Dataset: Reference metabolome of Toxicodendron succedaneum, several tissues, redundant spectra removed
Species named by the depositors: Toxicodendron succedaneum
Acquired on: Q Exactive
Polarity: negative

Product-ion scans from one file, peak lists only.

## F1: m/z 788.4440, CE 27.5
61.9883, 100

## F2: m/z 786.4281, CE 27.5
61.9883, 100

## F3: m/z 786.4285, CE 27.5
61.9883, 100

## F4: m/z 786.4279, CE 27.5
61.9883, 100

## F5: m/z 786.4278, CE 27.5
61.9883, 100

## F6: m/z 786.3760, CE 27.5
61.9883, 100

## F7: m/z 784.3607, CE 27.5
61.9883, 100

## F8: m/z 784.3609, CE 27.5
61.9883, 100

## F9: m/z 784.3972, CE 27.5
61.9883, 100

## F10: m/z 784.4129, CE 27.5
61.9883, 100

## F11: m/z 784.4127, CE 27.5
61.9883, 100

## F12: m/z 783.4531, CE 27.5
59.0137, 14 | 61.9883, 28 | 71.0136, 5 | 101.0243, 5 | 183.1383, 5 | 195.1381, 4 |
209.1183, 12 | 211.1339, 100 | 212.1371, 5 | 235.0818, 5 | 253.0930, 17 | 275.2019, 4 |
277.2169, 10 | 278.2203, 5 | 293.2123, 59 | 294.2153, 7 | 300.9994, 6 | 447.2227, 7

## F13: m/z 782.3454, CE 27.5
61.9883, 100

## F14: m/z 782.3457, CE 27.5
61.9883, 100

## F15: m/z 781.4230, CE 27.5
59.0137, 5 | 60.9930, 5 | 61.9883, 49 | 71.0138, 4 | 72.9931, 4 | 75.0087, 4 |
80.9651, 4 | 83.0502, 5 | 88.9881, 22 | 183.1395, 7 | 209.1183, 93 | 210.1219, 7 |
211.1339, 100 | 212.1377, 6 | 227.1286, 14 | 253.0928, 9 | 445.2080, 5 | 447.2230, 10

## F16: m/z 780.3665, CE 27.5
61.9883, 100 | 88.9881, 5

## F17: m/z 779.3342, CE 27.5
60.9930, 17 | 88.9881, 100

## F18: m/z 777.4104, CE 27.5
61.9882, 4 | 71.0138, 6 | 78.9591, 12 | 78.9861, 5 | 79.9574, 16 | 80.9653, 71 |
94.9812, 15 | 96.9600, 4 | 106.9809, 4 | 122.9755, 3 | 134.9759, 6 | 148.9913, 6 |
152.9864, 6 | 164.9865, 13 | 196.8953, 9 | 225.0080, 16 | 255.2327, 5 | 777.4108, 100

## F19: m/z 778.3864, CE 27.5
61.9883, 100

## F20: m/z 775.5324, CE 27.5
61.9883, 100

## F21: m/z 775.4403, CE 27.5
61.9266, 19 | 61.9884, 100 | 78.9589, 45 | 108.9425, 23 | 211.1339, 35 | 277.2178, 42 |
329.1612, 22 | 518.7991, 25 | 691.5219, 23

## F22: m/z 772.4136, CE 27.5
61.9883, 100 | 116.9286, 24 | 117.9287, 9

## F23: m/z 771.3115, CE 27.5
61.9883, 13 | 78.9591, 8 | 79.9574, 4 | 96.9601, 100

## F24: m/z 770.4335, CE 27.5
61.9883, 100

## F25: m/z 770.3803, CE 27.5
61.9883, 100 | 171.1026, 3 | 207.1026, 5 | 209.1182, 6 | 225.1132, 5 | 327.2175, 6

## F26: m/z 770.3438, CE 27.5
61.9883, 100 | 80.9652, 3 | 770.3344, 3

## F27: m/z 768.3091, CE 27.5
58.0298, 10 | 70.0299, 5 | 72.0091, 4 | 91.0553, 4 | 147.0453, 22 | 164.0717, 57 |
165.0750, 3 | 206.0823, 100 | 207.0857, 6

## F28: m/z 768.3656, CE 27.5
61.9883, 100

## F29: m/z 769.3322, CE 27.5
61.9883, 100 | 71.0137, 7 | 78.9859, 5 | 79.9574, 13 | 80.9652, 62 | 94.9809, 14 |
125.0244, 4 | 134.9758, 5 | 148.9911, 6 | 152.9862, 5 | 164.9862, 11 | 206.9966, 4 |
209.1181, 5 | 225.0072, 20 | 769.3318, 78
